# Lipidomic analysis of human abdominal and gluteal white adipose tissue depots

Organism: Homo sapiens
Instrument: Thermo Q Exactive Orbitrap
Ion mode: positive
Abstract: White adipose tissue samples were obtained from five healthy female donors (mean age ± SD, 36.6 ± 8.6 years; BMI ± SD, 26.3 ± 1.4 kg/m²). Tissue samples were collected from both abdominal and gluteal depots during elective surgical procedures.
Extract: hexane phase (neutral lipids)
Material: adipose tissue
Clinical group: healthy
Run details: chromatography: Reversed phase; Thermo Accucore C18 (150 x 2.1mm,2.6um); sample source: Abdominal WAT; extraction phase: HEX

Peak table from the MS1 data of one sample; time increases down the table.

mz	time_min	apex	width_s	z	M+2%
566.8898	23.43	3.8e5	29	-	-
259.1541	23.43	3.2e5	45	-	-
352.8982	23.43	3.0e5	11	-	-
284.3318	23.43	2.7e5	218	-	-
420.8861	23.43	2.3e5	32	-	-
702.8653	23.43	2.1e5	21	-	-
827.7107	23.43	1.9e5	32	-	-
565.5560	23.47	1.1e6	24	1	-
430.9148	23.47	7.6e5	37	-	-
429.3737	23.47	7.5e5	63	-	-
362.9269	23.47	5.9e5	34	-	-
888.8027	23.47	2.7e5	18	-	-
699.2570	23.47	2.5e5	26	-	-
740.6776	23.47	2.3e5	150	-	-
903.8604	23.47	2.2e5	32	-	-
314.1474	23.47	1.7e5	29	-	-
313.0977	23.47	1.7e5	29	-	-
634.8773	23.52	2.0e5	21	-	-
531.4092	23.52	1.8e5	48	-	-
876.8399	23.56	1.8e6	26	1	-
932.7402	23.56	1.6e6	16	1	-
793.7644	23.56	1.2e6	16	1	-
631.5671	23.56	8.9e5	16	-	-
265.1803	23.56	2.4e5	42	-	-
545.4621	23.56	2.0e5	432	-	-
273.1854	23.56	1.6e5	29	-	-
1073.7916	23.61	7.6e5	18	1	33
1181.0475	23.61	6.3e5	29	1	-
1141.7894	23.61	5.5e5	18	1	-
1076.9770	23.61	4.0e5	34	1	-
1131.7597	23.61	3.1e5	13	-	-
1160.9866	23.61	2.7e5	24	-	-
1063.7735	23.61	2.7e5	11	1	-
998.7800	23.61	2.3e5	19	-	-
681.4877	23.61	2.2e5	13	-	-
772.5430	23.61	1.8e5	45	-	-
460.3641	23.61	1.6e5	37	-	-
633.5832	23.65	1.7e6	24	1	16
962.8977	23.65	1.6e6	37	-	-
1155.0283	23.65	1.3e6	42	-	-
995.7832	23.65	8.8e5	21	-	-
847.7605	23.65	8.2e5	199	-	-
1022.7931	23.65	6.0e5	21	1	-
1004.9161	23.65	5.0e5	19	1	-
1133.9680	23.65	4.2e5	24	1	-
818.7254	23.65	3.9e5	307	-	-
1036.9254	23.65	2.7e5	21	-	-
1107.9504	23.65	2.6e5	34	-	-
989.9336	23.65	2.6e5	13	-	-
256.2640	23.65	1.4e5	34	-	-
893.7967	23.70	1.6e6	11	1	-
603.5358	23.70	1.5e6	19	-	-
824.8086	23.70	1.4e6	13	1	-
977.8525	23.70	7.3e5	11	-	-
792.7096	23.70	5.0e5	325	-	-
498.9026	23.70	4.4e5	34	-	-
610.5421	23.70	4.2e5	586	-	-
890.7831	23.70	3.5e5	37	-	-
728.5179	23.70	2.9e5	147	-	-
834.7560	23.70	2.7e5	34	-	-
844.7416	23.70	2.6e5	191	-	-
767.6972	23.70	2.3e5	299	-	-
601.5225	23.70	2.2e5	110	-	-
798.7479	23.70	1.7e5	29	-	-
772.2777	23.70	1.5e5	13	-	-
1129.0129	23.74	1.6e6	50	1	-
998.9130	23.74	1.5e6	13	1	-
968.9012	23.74	8.1e5	11	1	-
966.8874	23.74	6.0e5	32	-	-
1159.9819	23.74	3.8e5	42	-	-
447.3484	23.74	2.2e5	34	-	-
769.7123	23.74	2.1e5	301	-	-
551.5407	23.74	2.1e5	24	-	-
319.2845	23.74	1.3e5	19	-	-
488.3960	23.78	7.7e5	589	-	-
639.5771	23.78	3.2e5	589	-	-
685.2053	23.78	3.0e5	544	-	-
1037.7524	23.78	2.8e5	21	-	-
810.7550	23.78	2.2e5	262	-	-
823.7958	23.78	2.1e5	11	-	-
283.1758	23.78	1.7e5	93	-	-
344.2285	23.78	1.6e5	40	-	-
1156.0313	23.83	1.3e6	37	-	-
1102.9972	23.83	1.1e6	40	1	-
835.7584	23.83	2.7e5	45	-	-
611.5462	23.83	2.0e5	565	-	-
265.2167	23.83	1.7e5	27	-	-
342.3736	23.83	1.7e5	43	-	-
371.3271	23.83	1.4e5	45	-	-
710.5950	23.83	1.4e5	24	-	-
911.8579	23.87	1.0e6	13	-	-
609.5733	23.87	3.5e5	13	-	-
759.2246	23.87	2.3e5	528	-	-
906.9985	23.92	1.4e6	19	-	-
1047.7819	23.92	1.1e6	21	1	33
978.9085	23.92	8.0e5	19	1	-
1115.7697	23.92	7.0e5	21	1	-
906.5483	23.92	5.0e5	13	2	-
474.3076	23.92	4.1e5	594	-	-
408.3696	23.92	3.3e5	575	-	-
340.2932	23.92	1.7e5	16	-	-
252.1892	23.92	1.6e5	29	-	-
361.2227	23.96	1.6e6	245	1	-
867.7801	23.96	1.0e6	13	-	-
969.7653	23.96	9.3e5	21	-	-
996.7814	23.96	8.4e5	34	1	-
971.7653	23.96	5.0e5	32	1	-
1038.7533	23.96	2.9e5	21	-	-
1105.7376	23.96	2.4e5	11	1	-
1183.7565	23.96	2.2e5	19	-	-
312.2537	23.96	2.2e5	19	-	-
368.4258	24.00	3.9e5	234	-	-
1077.9843	24.00	2.6e5	11	-	-
268.2123	24.00	1.8e5	48	-	-
647.3847	24.00	1.7e5	37	-	-
824.8092	24.05	1.4e6	13	1	-
873.8272	24.05	6.9e5	13	-	-
1133.9684	24.05	3.0e5	19	1	-
600.4691	24.05	2.1e5	575	-	-
619.6032	24.05	1.9e5	21	-	-
401.2176	24.05	1.8e5	58	-	-
403.2337	24.09	3.0e5	575	-	-
1143.0282	24.09	2.7e5	27	-	-
758.2236	24.09	2.5e5	567	-	-
967.8063	24.09	2.3e5	24	-	-
858.7613	24.09	2.2e5	246	-	-
572.4899	24.09	1.8e5	19	-	-
1021.7650	24.14	6.6e5	13	1	-
551.5047	24.14	5.7e5	24	1	-
977.8525	24.14	5.1e5	19	1	-
1144.0345	24.14	3.6e5	11	-	-
838.7841	24.14	2.6e5	45	-	-
592.5411	24.14	1.5e5	32	-	-
880.9511	24.18	9.1e5	16	-	-
970.7680	24.18	7.2e5	32	-	-
943.7481	24.18	6.3e5	16	1	53
923.8057	24.18	6.1e5	16	1	-
952.8916	24.18	5.5e5	16	1	-
1089.7523	24.18	4.3e5	13	-	-
880.9762	24.18	4.2e5	16	-	-
1040.9969	24.18	4.2e5	13	1	-
1169.0443	24.18	3.0e5	21	1	-
586.5425	24.18	2.1e5	573	-	-
640.5877	24.18	1.8e5	560	-	-
1183.0602	24.23	7.2e5	29	-	-
638.5735	24.23	6.6e5	597	-	-
1017.8823	24.23	4.7e5	16	1	-
1067.0125	24.23	2.9e5	21	1	-
380.3380	24.23	2.8e5	573	-	-
283.2638	24.23	2.8e5	528	-	-
1011.7365	24.23	2.4e5	11	-	-
1038.9422	24.23	2.4e5	21	-	-
265.1805	24.23	2.0e5	515	-	-
681.4852	24.23	1.6e5	477	-	-
847.8133	24.27	1.8e6	13	1	17
841.7638	24.27	4.0e5	13	1	-
593.5512	24.27	3.7e5	13	-	-
293.1968	24.27	2.0e5	552	-	-
968.9024	24.31	1.1e6	16	1	-
947.8422	24.31	4.4e5	29	-	-
563.5412	24.31	3.3e5	11	-	-
870.7588	24.31	2.0e5	249	-	-
593.5835	24.31	2.0e5	16	-	-
393.2906	24.31	1.7e5	61	-	-
941.7954	24.36	9.6e5	16	1	25
1184.0641	24.36	5.3e5	35	-	-
993.8098	24.36	4.0e5	11	-	-
834.7573	24.36	2.5e5	283	-	-
263.2376	24.36	2.1e5	568	-	-
772.2755	24.36	1.2e5	29	-	-
882.7690	24.40	1.1e6	19	-	-
1136.9889	24.40	5.0e5	37	-	-
1188.0159	24.40	2.2e5	35	1	-
376.2699	24.40	1.7e5	19	-	-
878.8561	24.45	1.2e6	16	1	-
1157.0434	24.49	1.7e6	35	1	-
960.9784	24.49	7.0e5	19	1	-
1023.8121	24.49	2.3e5	11	-	-
990.9306	24.54	7.2e5	24	-	-
1033.8394	24.54	7.2e5	21	1	-
1161.9996	24.54	7.0e5	27	1	-
904.8717	24.54	6.8e5	16	1	-
1105.0107	24.54	6.5e5	29	1	27
300.2904	24.54	2.9e5	591	-	-
1050.8271	24.54	2.0e5	13	-	-
1032.9545	24.54	2.0e5	16	-	-
1101.8295	24.54	1.9e5	11	-	-
949.8573	24.58	1.4e6	16	1	-
821.7968	24.58	8.2e5	13	1	-
1005.8843	24.58	7.1e5	13	1	-
859.7540	24.58	3.9e5	13	-	-
661.6133	24.58	2.9e5	24	-	-
1109.9661	24.58	2.6e5	24	1	-
1026.9402	24.58	2.4e5	19	1	-
1016.9560	24.58	2.3e5	11	-	-
700.2559	24.58	1.6e5	35	-	-
1007.8389	24.62	7.8e5	16	-	-
921.8281	24.62	6.7e5	19	1	-
975.8716	24.62	5.7e5	16	1	-
915.7798	24.62	4.5e5	16	1	-
764.6772	24.62	1.4e5	27	-	-
1135.9821	24.67	5.5e5	40	-	-
517.4308	24.67	4.0e5	599	-	-
852.8412	24.71	6.7e5	16	1	-
312.3631	24.71	6.1e5	599	-	-
891.8227	24.71	2.9e5	108	-	-
838.7857	24.71	2.4e5	22	-	-
883.8101	24.71	2.1e5	11	-	-
572.4897	24.71	1.6e5	483	-	-
336.3113	24.71	1.6e5	27	-	-
365.1064	24.71	1.6e5	136	-	-
1131.0270	24.76	1.4e6	51	1	-
1007.8254	24.76	1.0e6	13	1	-
997.7982	24.76	4.5e5	14	1	-
1024.8181	24.76	3.0e5	27	1	-
1137.9859	24.76	1.8e5	29	-	-
934.9599	24.80	1.0e6	11	1	-
605.5520	24.80	7.5e5	16	1	-
633.5825	24.80	5.9e5	16	1	-
935.0089	24.80	4.3e5	16	-	-
635.5981	24.80	4.3e5	13	-	-
1075.8090	24.80	3.9e5	16	-	-
1006.9409	24.80	3.2e5	14	1	-
489.3994	24.80	2.3e5	570	-	-
439.3833	24.80	1.8e5	520	-	-
288.2539	24.80	1.4e5	62	-	-
888.7625	24.80	1.3e5	16	-	-
523.4738	24.85	2.0e5	517	-	-
866.8146	24.85	1.9e5	35	-	-
895.8113	24.89	9.7e5	16	1	-
357.1478	24.89	4.3e5	238	-	-
1171.0574	24.89	3.8e5	16	1	-
343.1322	24.89	2.1e5	190	-	-
830.7299	24.89	1.9e5	35	-	-
883.7713	24.94	8.5e5	305	-	-
946.8748	24.94	6.1e5	24	-	-
865.7706	24.94	1.4e5	22	-	-
952.8373	24.94	1.3e5	13	-	-
1019.8995	24.98	1.7e6	13	1	28
1005.8850	24.98	6.6e5	16	-	-
995.8411	24.98	4.8e5	16	1	-
1185.0770	24.98	4.2e5	35	1	37
619.6040	24.98	2.4e5	19	-	-
1190.0312	24.98	1.7e5	27	1	-
909.7909	25.03	7.3e5	54	-	-
1069.0281	25.03	4.9e5	16	1	-
1040.9609	25.03	3.8e5	22	1	-
958.9214	25.03	1.8e5	11	-	-
970.9181	25.12	1.2e6	14	1	-
607.5678	25.12	1.2e6	14	1	-
982.8130	25.12	4.7e5	14	-	-
1145.0422	25.12	2.8e5	32	-	-
579.5371	25.12	2.0e5	16	-	-
980.9228	25.12	1.9e5	11	-	-
1159.0602	25.17	1.0e6	22	1	33
1043.0140	25.17	5.6e5	13	1	-
1164.0151	25.17	5.1e5	22	1	28
864.8411	25.17	4.2e5	13	1	-
975.8734	25.17	3.4e5	13	1	-
969.8270	25.21	5.2e5	16	1	-
869.7961	25.21	2.5e5	13	-	-
764.6784	25.25	1.3e5	272	-	-
280.2357	25.25	1.1e5	27	-	-
897.7317	25.30	2.7e5	427	-	-
439.1516	25.30	1.4e5	118	-	-
920.8636	25.35	1.0e6	16	1	-
1133.0441	25.35	6.4e5	27	1	36
1137.9982	25.35	3.6e5	22	1	-
925.8193	25.35	3.2e5	16	-	-
1061.8693	25.35	3.1e5	14	1	-
354.2856	25.35	2.9e5	589	-	-
828.8119	25.35	1.4e5	96	-	-
537.5373	25.35	1.3e5	440	-	-
1016.9521	25.39	1.7e6	16	1	14
1028.9578	25.39	3.4e5	19	1	-
988.8219	25.39	3.1e5	14	-	-
932.9035	25.39	2.9e5	33	1	-
988.8430	25.39	2.2e5	11	-	-
425.1355	25.39	1.7e5	192	-	-
253.1805	25.39	1.6e5	442	-	-
358.2016	25.39	1.3e5	109	-	-
977.8881	25.44	1.4e6	14	1	-
383.2050	25.44	1.4e6	179	1	-
1035.8688	25.44	2.7e5	11	-	-
998.9472	25.44	2.0e5	17	-	-
336.3115	25.44	1.3e5	429	-	-
835.7594	25.44	1.2e5	27	-	-
500.3961	25.44	1.1e5	416	-	-
385.1790	25.48	1.4e5	243	-	-
871.8104	25.53	1.2e6	17	1	19
436.3433	25.53	5.3e5	169	-	-
770.8524	25.53	1.7e5	147	-	-
887.7870	25.53	1.6e5	11	-	-
943.8132	25.53	1.6e5	11	-	-
904.7574	25.53	1.4e5	461	-	-
255.1596	25.53	1.3e5	17	-	-
439.8729	25.53	1.0e5	85	-	-
927.8368	25.57	1.1e6	38	1	33
924.8877	25.57	7.2e5	41	1	-
371.1635	25.57	3.2e5	251	-	-
962.9953	25.57	2.1e5	11	-	-
1035.8560	25.62	3.7e5	11	1	-
906.8880	25.62	2.6e5	27	1	-
709.8270	25.62	1.3e5	115	-	-
738.6624	25.62	1.2e5	386	-	-
377.3272	25.62	1.2e5	421	-	-
719.8562	25.62	1.2e5	74	-	-
750.6261	25.62	1.1e5	11	-	-
552.1986	25.62	1.0e5	55	-	-
350.3273	25.66	2.0e5	565	-	-
364.3429	25.66	1.3e5	420	-	-
469.3941	25.66	1.0e5	22	-	-
651.8683	25.75	1.6e5	120	-	-
437.3469	25.75	1.5e5	161	-	-
1007.9005	25.80	1.5e6	16	1	24
1043.9800	25.80	4.0e5	19	-	-
1023.8743	25.80	1.9e5	11	-	-
951.8739	25.84	1.5e6	27	1	22
948.9291	25.84	5.9e5	25	-	-
827.7119	25.84	4.8e5	352	-	-
799.6811	25.84	1.7e5	373	-	-
974.9108	25.84	1.5e5	11	-	-
772.2756	25.84	1.4e5	440	-	-
750.7952	25.84	1.2e5	82	-	-
889.8077	25.84	1.2e5	49	-	-
696.5796	25.84	9.8e4	16	-	-
612.5579	25.89	8.7e5	599	-	-
923.7447	25.89	1.1e5	315	-	-
301.9010	25.89	1.1e5	274	-	-
871.7181	25.89	9.9e4	41	-	-
905.7618	25.94	4.7e5	414	-	-
854.7313	25.94	4.7e5	374	-	-
829.7271	25.94	2.6e5	374	-	-
835.7611	25.94	1.1e5	38	-	-
869.7004	25.94	1.0e5	17	-	-
935.8091	25.94	9.4e4	41	-	-
918.8125	25.98	1.6e5	467	-	-
659.2895	25.98	1.0e5	14	-	-
925.8581	26.03	1.2e6	19	1	20
957.8278	26.03	3.7e5	25	1	-
997.8590	26.03	2.4e5	14	1	-
712.6100	26.03	9.0e4	36	-	-
1123.0765	26.12	1.4e5	11	-	-
282.2800	26.12	8.6e4	19	-	-
1037.8903	26.17	3.8e5	14	1	-
1161.0781	26.17	1.4e5	19	-	-
1042.9768	26.21	5.9e5	17	-	-
1047.9320	26.21	2.5e5	16	1	-
1044.9850	26.21	2.3e5	19	-	-
955.8690	26.31	3.1e5	38	1	-
739.6297	26.31	9.1e4	52	-	-
950.9134	26.35	7.5e5	41	1	24
894.8879	26.35	3.8e5	19	1	-
899.8425	26.35	2.7e5	19	1	-
895.7161	26.35	1.5e5	366	-	-
1011.8742	26.40	6.1e5	16	1	33
269.2482	26.40	1.5e5	496	-	-
919.8161	26.40	8.6e4	16	-	-
694.8341	26.40	8.5e4	22	-	-
424.2037	26.44	9.9e4	49	-	-
258.1367	26.44	8.8e4	30	-	-
892.8351	26.49	1.2e5	19	-	-
1030.9765	26.53	4.4e5	19	1	31
1035.9315	26.53	1.8e5	14	-	-
337.2357	26.58	7.8e4	14	-	-
974.9504	26.62	6.6e5	19	1	-
979.9053	26.62	4.5e5	14	1	-
969.8849	26.72	9.1e5	19	1	24
388.2553	26.72	1.1e5	44	-	-
627.5410	26.72	9.5e4	44	-	-
855.8318	26.76	8.4e5	16	1	-
1009.9160	26.76	5.2e5	14	1	-
684.2047	26.76	3.8e5	520	-	-
680.4822	26.76	3.0e5	575	-	-
760.2223	26.76	1.4e5	467	-	-
537.3967	26.76	8.6e4	30	-	-
1004.9606	26.81	1.3e6	14	1	26
948.9344	26.81	8.7e5	13	1	-
953.8894	26.81	5.4e5	13	1	-
1151.1076	26.81	2.9e5	16	1	-
277.1290	26.81	2.1e5	504	-	-
868.8513	26.81	1.8e5	14	1	-
459.3034	26.81	1.2e5	412	-	-
889.8079	26.81	1.0e5	81	-	-
866.7791	26.81	9.5e4	24	-	-
518.4071	26.81	9.0e4	52	-	-
1044.9924	26.85	1.6e6	14	1	28
853.7278	26.85	7.9e5	382	-	-
1049.9479	26.85	5.2e5	14	1	-
664.4590	26.85	3.6e5	525	-	-
700.2560	26.85	1.8e5	464	-	-
740.6408	26.85	9.6e4	35	-	-
284.9940	26.85	9.2e4	30	-	-
1071.0080	26.90	2.7e5	16	1	-
1125.0923	26.90	1.9e5	16	-	-
401.2185	26.90	1.4e5	472	-	-
648.4641	26.90	1.1e5	179	-	-
337.2743	26.90	1.0e5	380	-	-
610.1859	26.94	3.5e5	538	-	-
625.2386	26.94	2.5e5	552	-	-
